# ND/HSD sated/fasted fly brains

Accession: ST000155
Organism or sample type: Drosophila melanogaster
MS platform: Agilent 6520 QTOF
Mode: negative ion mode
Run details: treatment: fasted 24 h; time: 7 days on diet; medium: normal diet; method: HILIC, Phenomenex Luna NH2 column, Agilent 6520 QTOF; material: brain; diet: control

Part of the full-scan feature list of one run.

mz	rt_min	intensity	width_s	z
279.233	2.87	8.5e3	6	-
722.511	2.87	5.9e3	7	1
724.526	2.87	5.7e3	7	1
281.253	2.87	3.7e3	4	-
714.508	2.88	4.1e5	7	1
716.523	2.88	3.5e5	7	1
738.508	2.88	3.0e5	6	1
736.492	2.88	4.9e4	7	1
720.503	2.88	1.2e4	6	1
712.492	2.90	1.6e5	7	1
688.492	2.90	3.7e4	7	1
710.476	2.90	8.0e3	6	1
734.477	2.90	6.2e3	7	1
686.475	2.92	2.1e4	7	-
660.461	2.92	6.8e3	7	1
662.475	2.92	2.6e3	7	1
580.339	3.00	5.3e3	8	1
695.311	3.00	3.0e3	15	-
278.248	3.00	2.7e3	20	-
281.265	3.03	3.7e3	20	-
687.544	3.08	7.8e4	13	1
583.366	3.10	3.9e3	10	1
685.528	3.15	8.2e3	14	1
659.513	3.17	5.8e4	12	1
555.335	3.17	4.4e3	10	1
657.497	3.20	1.5e4	13	1
631.482	3.22	2.4e4	12	1
629.466	3.28	3.6e3	12	1
1001.247	3.30	3.2e3	10	1
715.531	3.32	3.0e3	14	-
327.265	3.33	1.2e4	13	1
243.062	3.38	3.0e3	33	-
279.039	3.43	5.1e3	26	1
466.329	3.45	1.8e4	12	1
480.308	3.47	3.5e4	13	1
715.519	3.48	3.1e3	43	-
478.293	3.52	1.3e5	12	1
500.275	3.53	4.7e3	14	1
804.400	3.53	2.6e3	11	1
281.250	3.55	5.3e3	15	-
767.521	3.57	3.2e3	11	-
476.278	3.58	1.2e5	13	1
279.233	3.58	5.3e3	12	-
498.260	3.58	5.1e3	14	1
452.277	3.60	2.8e4	15	1
356.135	3.60	3.1e3	47	1
474.262	3.65	2.7e4	14	1
349.241	3.67	3.6e3	12	1
450.262	3.68	7.9e4	14	1
253.217	3.68	4.3e3	15	1
472.244	3.70	3.6e3	14	-
365.235	3.70	2.8e3	12	-
335.226	3.72	2.9e3	14	1
704.558	3.72	2.5e3	17	1
424.244	3.77	3.3e3	14	-
421.226	3.78	3.2e4	14	1
351.221	3.78	2.7e3	15	1
465.304	3.80	2.3e4	14	1
321.210	3.80	1.4e4	15	1
451.451	3.82	4.2e3	17	1
485.283	3.85	3.7e5	15	1
381.232	3.87	1.3e4	16	1
337.205	3.88	1.8e4	15	1
425.257	3.88	7.2e3	18	1
307.195	3.88	5.5e3	16	-
488.290	3.88	2.8e3	15	-
513.310	3.88	2.7e3	17	1
469.283	3.90	4.0e3	17	1
771.517	3.92	3.0e4	16	1
773.531	3.92	1.3e4	16	1
424.423	3.92	2.9e3	16	-
767.487	3.95	4.4e3	16	1
769.502	3.97	1.7e4	17	1
423.420	3.97	8.0e3	17	-
745.503	3.98	2.5e4	15	1
250.144	3.98	1.1e4	13	1
747.515	3.98	1.0e4	17	1
293.179	4.00	7.6e4	14	1
409.404	4.00	3.0e3	16	1
743.501	4.02	1.0e4	13	1
353.200	4.03	2.3e4	16	-
411.242	4.03	8.1e3	16	1
719.486	4.03	5.0e3	17	1
323.189	4.05	1.4e4	15	1
367.216	4.05	1.3e4	14	1
441.252	4.05	6.8e3	16	1
455.268	4.05	5.1e3	16	1
499.293	4.05	3.0e3	17	1
309.174	4.07	3.2e4	15	1
395.389	4.07	1.7e4	19	1
397.226	4.07	1.3e4	16	1
354.204	4.08	4.3e3	16	-
339.199	4.12	1.8e4	17	-
279.163	4.15	1.8e4	19	-
381.373	4.15	7.8e3	16	1
340.203	4.17	4.0e3	17	-
369.362	4.17	2.6e3	21	-
393.373	4.18	1.0e4	16	1
265.148	4.22	1.5e5	16	1
439.112	4.22	3.9e3	17	1
280.166	4.22	3.1e3	16	-
367.358	4.25	6.5e4	17	1
325.184	4.28	6.6e4	18	1
305.200	4.30	3.5e3	20	1
499.149	4.30	3.0e3	19	1
303.200	4.35	5.6e4	19	1
353.342	4.35	5.4e3	19	1
477.164	4.35	4.9e3	20	-
365.341	4.37	3.7e3	17	1
183.011	4.40	2.5e3	29	-
311.168	4.43	6.1e4	18	1
339.326	4.43	5.2e4	18	1
485.133	4.45	3.4e3	17	1
342.112	4.53	3.3e3	15	-
297.152	4.55	2.5e4	19	1
325.310	4.55	3.0e3	17	1
275.168	4.62	1.1e5	21	1
449.133	4.67	1.2e4	24	1
217.030	4.67	2.6e3	20	-
311.295	4.68	1.7e4	20	1
617.283	4.68	8.8e3	25	1
207.069	4.70	9.1e3	439	-
215.032	4.72	6.6e3	81	-
130.087	4.73	6.8e3	37	1
309.279	4.75	8.3e3	20	1
297.279	4.82	5.0e3	24	1
307.264	4.85	4.9e3	20	1
380.253	4.87	2.7e3	19	-
295.263	4.90	3.4e3	21	1
379.250	4.92	1.1e4	22	-
285.270	4.92	8.5e3	21	-
283.264	4.97	3.7e5	21	1
377.235	5.05	7.5e3	24	-
322.214	5.05	5.1e3	21	-
281.249	5.07	3.2e5	22	1
663.325	5.07	3.3e3	18	-
321.211	5.13	2.7e4	21	-
269.248	5.15	3.8e4	22	1
863.558	5.17	9.7e3	26	-
375.219	5.22	3.1e3	24	-
279.233	5.23	1.8e5	23	1
861.547	5.23	6.0e4	28	1
267.233	5.23	2.2e4	24	1
864.564	5.25	2.7e3	28	-
881.515	5.27	3.4e3	33	1
255.233	5.28	4.4e5	24	1
859.534	5.28	1.6e5	27	1
351.220	5.28	9.8e3	26	1
879.500	5.30	3.1e3	36	-
857.519	5.35	1.3e5	29	1
277.217	5.37	4.2e4	25	1
253.217	5.42	1.9e5	26	1
855.503	5.43	4.0e4	29	1
833.518	5.43	4.0e4	29	1
224.056	5.45	3.4e3	23	-
349.205	5.47	3.9e3	28	-
854.490	5.48	3.4e3	29	-
832.506	5.50	1.0e4	29	-
294.182	5.50	6.0e3	26	-
295.178	5.50	2.6e3	21	-
809.511	5.52	2.8e3	28	1
241.217	5.55	4.2e4	28	1
293.179	5.55	3.5e4	26	-
831.502	5.55	2.1e4	30	-
807.502	5.55	1.1e4	27	-
853.486	5.55	6.4e3	29	-
829.486	5.55	4.4e3	30	1
808.505	5.60	4.8e3	29	-
635.294	5.62	7.5e3	23	1
248.972	5.62	5.7e3	171	-
805.486	5.63	5.8e3	29	1
239.201	5.67	8.4e3	26	-
324.192	5.72	3.2e3	30	-
227.201	5.77	5.1e5	30	1
323.189	5.78	1.3e4	30	-
309.204	5.78	3.3e3	30	-
267.225	5.78	2.5e3	12	-
363.090	5.80	6.8e3	66	-
341.108	5.87	5.7e4	107	-
401.129	5.87	9.4e3	137	-
683.224	5.88	2.9e3	41	1
225.185	5.90	1.1e4	33	1
377.085	5.93	5.1e4	60	1
342.112	5.93	8.4e3	98	1
447.134	5.97	4.7e3	41	-
179.055	6.03	5.8e3	75	-
213.186	6.22	4.9e3	39	-
203.082	6.43	4.3e3	34	1
164.071	6.52	2.8e3	39	-
199.170	6.57	1.9e4	42	1
114.056	6.57	1.8e4	54	-
343.260	6.60	5.0e3	43	1
339.228	7.55	6.7e3	24	-
171.139	7.63	9.0e3	24	-
157.123	8.15	4.1e4	13	1
247.045	8.23	2.6e3	56	-
143.107	8.55	1.8e4	11	1
267.073	8.58	3.3e3	46	1
194.939	8.60	2.7e3	165	-
175.043	8.61	1.4e4	495	-
232.923	8.61	5.4e3	121	-
955.973	8.66	3.1e4	4	1
1040.039	8.66	1.6e4	4	1
208.934	8.70	3.1e3	120	-
597.303	8.85	7.7e3	18	-
129.092	8.96	6.0e3	13	-
816.573	9.01	6.8e3	10	1
814.559	9.03	1.4e4	11	1
595.288	9.05	1.9e4	16	1
812.543	9.05	8.1e3	12	1
772.548	9.10	3.3e3	10	1
593.273	9.13	8.7e3	12	1
810.523	9.13	6.5e3	11	1
824.484	9.16	3.7e3	14	1
808.510	9.20	1.2e4	13	1
786.529	9.21	3.0e5	12	1
570.276	9.23	3.1e3	14	-
806.495	9.26	1.1e4	14	1
784.514	9.28	2.7e5	13	1
569.273	9.28	1.1e4	16	-
822.468	9.28	3.2e3	14	1
804.479	9.33	1.0e4	16	1
782.498	9.35	3.0e5	13	1
760.512	9.36	3.4e4	14	1
180.066	9.36	8.6e3	27	1
820.453	9.36	3.2e3	17	1
780.483	9.40	3.3e5	12	1
693.449	9.40	2.8e3	10	1
802.464	9.41	1.2e4	17	1
818.439	9.41	3.9e3	17	1
758.497	9.43	5.8e4	13	1
778.467	9.46	1.6e5	12	1
756.482	9.48	4.9e4	12	1
800.448	9.50	7.8e3	14	1
754.465	9.53	1.9e4	11	1
734.495	9.53	3.0e3	12	1
732.481	9.55	6.1e3	12	1
115.076	9.58	2.7e3	22	-
730.465	9.60	3.4e3	11	1
247.042	9.63	2.8e3	8	-
208.933	9.66	2.6e3	34	-
232.923	9.83	6.4e3	35	-
242.176	9.90	3.1e3	18	-
286.910	9.91	2.8e3	31	-
249.022	10.06	3.7e3	18	-
286.976	10.06	3.5e3	17	-
124.007	10.10	1.5e5	21	1
271.003	10.13	1.4e4	18	1
127.051	10.60	3.0e3	22	-
145.061	10.65	2.4e4	23	1
167.043	10.68	6.3e3	22	-
194.939	11.16	2.6e3	71	-
122.967	11.21	2.7e3	12	-
188.938	11.28	7.4e3	13	-
294.902	11.28	3.4e3	11	-
198.964	11.30	2.8e3	15	-
176.983	11.31	1.0e4	22	1
352.861	11.31	3.1e3	13	-
246.897	11.33	3.4e3	16	-
204.969	11.33	2.7e3	15	-
1040.038	11.35	1.3e4	4	1
246.980	11.36	6.8e3	22	-
328.983	11.40	4.5e3	23	1
304.856	11.41	2.8e3	15	-
345.014	11.45	4.5e3	22	-
386.941	11.45	3.1e3	22	-
154.061	11.46	1.0e4	23	1
222.935	11.46	3.2e3	23	-
198.891	11.46	3.0e3	22	-
304.938	11.48	4.4e3	19	-
152.938	11.48	4.0e3	24	-
410.986	11.48	3.7e3	21	-
181.008	11.48	3.2e3	26	-
141.016	11.50	7.7e4	24	-
214.047	11.55	3.5e3	18	-
387.024	11.56	5.7e3	19	1
320.970	11.56	2.7e3	20	-
59.014	11.58	1.8e4	24	-
118.968	11.58	5.1e3	17	-
256.850	11.58	4.3e3	19	-
142.019	11.58	4.2e3	23	-
314.808	11.58	2.6e3	18	-
305.021	11.60	8.1e3	21	-
223.019	11.60	5.9e3	22	1
258.846	11.60	4.1e3	19	-
316.806	11.63	3.3e3	17	-
250.833	11.63	3.0e3	12	-
280.975	11.63	2.9e3	15	-
116.971	11.65	1.3e4	19	-
490.683	11.66	2.6e3	13	-
806.003	11.71	1.1e4	19	-
258.891	11.71	3.5e3	14	-
316.849	11.71	2.9e3	14	-
250.877	11.75	3.3e3	19	-
522.318	11.78	3.8e3	12	1
119.009	11.81	5.3e3	19	-
723.504	11.81	3.1e3	16	2
734.490	11.81	2.6e3	17	-
119.075	11.85	4.3e3	19	-
955.974	11.86	2.1e4	25	1
1040.038	11.86	1.7e4	4	1
966.000	11.86	1.2e4	4	1
982.996	11.86	1.2e4	4	1
312.951	11.88	2.6e3	17	-
520.304	11.91	4.0e3	11	-
790.445	11.91	3.1e3	18	-
678.532	11.93	4.7e3	17	1
154.922	11.93	2.8e3	17	-
258.965	11.95	8.3e3	16	-
566.616	11.95	2.8e3	12	-
502.668	11.98	1.3e4	16	-
796.437	11.98	7.4e3	17	-
618.579	11.98	7.1e3	15	-
792.444	11.98	6.6e3	16	-
798.435	11.98	4.9e3	15	-
386.756	11.98	4.8e3	15	-
208.888	11.98	4.4e3	19	-
558.592	12.01	9.4e3	12	-
796.418	12.01	7.0e3	15	-
676.507	12.01	4.2e3	12	-
154.880	12.01	3.7e3	12	-
498.637	12.01	3.6e3	12	-
736.463	12.01	3.6e3	12	-
266.803	12.03	2.3e4	15	-
504.628	12.03	9.5e3	12	-
272.794	12.03	7.4e3	15	-
620.546	12.03	6.3e3	15	1
386.714	12.03	6.2e3	15	-
154.061	12.03	4.9e3	15	-
330.918	12.03	4.5e3	12	-
448.667	12.03	3.8e3	12	-
616.551	12.03	3.7e3	12	-
556.596	12.03	2.9e3	12	-
738.461	12.03	2.6e3	12	-
268.800	12.05	3.6e4	15	-
92.928	12.05	1.6e4	15	-
502.631	12.05	1.3e4	15	-
562.587	12.05	1.2e4	12	-
150.886	12.05	8.8e3	15	-
618.548	12.05	6.4e3	15	-
792.425	12.05	6.2e3	12	-
384.717	12.05	5.4e3	15	-
798.416	12.05	4.4e3	12	-
518.250	12.05	3.0e3	12	-
270.797	12.06	2.5e4	15	-
444.672	12.06	1.2e4	15	-
94.925	12.06	1.1e4	15	-
258.920	12.06	8.8e3	12	1
446.669	12.06	8.0e3	12	-
208.844	12.06	5.1e3	15	-
506.625	12.06	4.8e3	12	-
330.752	12.06	3.7e3	15	-
152.883	12.08	9.3e3	15	-
328.755	12.08	8.8e3	15	-
564.583	12.08	6.3e3	12	-
210.841	12.08	5.7e3	15	-
324.761	12.08	5.4e3	15	-
440.678	12.08	4.4e3	12	-
388.712	12.08	3.0e3	12	-
560.589	12.10	1.3e4	15	-
442.675	12.10	1.1e4	15	-
500.633	12.10	1.0e4	15	-
326.758	12.10	1.0e4	15	-
678.504	12.10	4.3e3	12	-
382.720	12.10	2.9e3	12	-
212.838	12.10	2.9e3	15	-
1033.987	12.13	4.1e3	29	-
250.877	12.20	2.9e3	6	-
316.850	12.20	2.6e3	9	-
1040.038	12.21	1.2e4	4	1
256.895	12.23	3.8e3	13	-
258.893	12.23	3.5e3	10	-
117.012	12.26	1.6e4	15	-
386.983	12.26	6.3e3	12	1
363.021	12.26	5.4e3	13	-
119.075	12.26	4.9e3	15	-
222.979	12.26	4.2e3	12	-
362.939	12.26	3.1e3	13	-
199.014	12.26	2.8e3	13	-
119.009	12.30	6.2e3	15	-
321.015	12.30	5.0e3	13	-
152.980	12.30	3.6e3	13	-
445.020	12.30	3.4e3	12	-
280.939	12.30	2.7e3	15	-
305.066	12.31	1.6e4	13	1
223.063	12.31	9.9e3	13	1
281.019	12.31	4.2e3	13	-
344.976	12.31	3.3e3	12	-
427.056	12.35	5.4e3	12	1
263.056	12.35	4.0e3	11	-
550.979	12.35	2.9e3	12	-
304.982	12.36	6.3e3	12	-
469.065	12.36	5.3e3	12	1
173.000	12.36	5.2e3	12	-
468.982	12.36	4.0e3	12	-
575.024	12.36	3.0e3	10	-
426.978	12.36	2.9e3	12	-
329.027	12.38	1.1e4	10	-
493.026	12.38	4.9e3	12	1
287.016	12.38	3.5e3	9	-
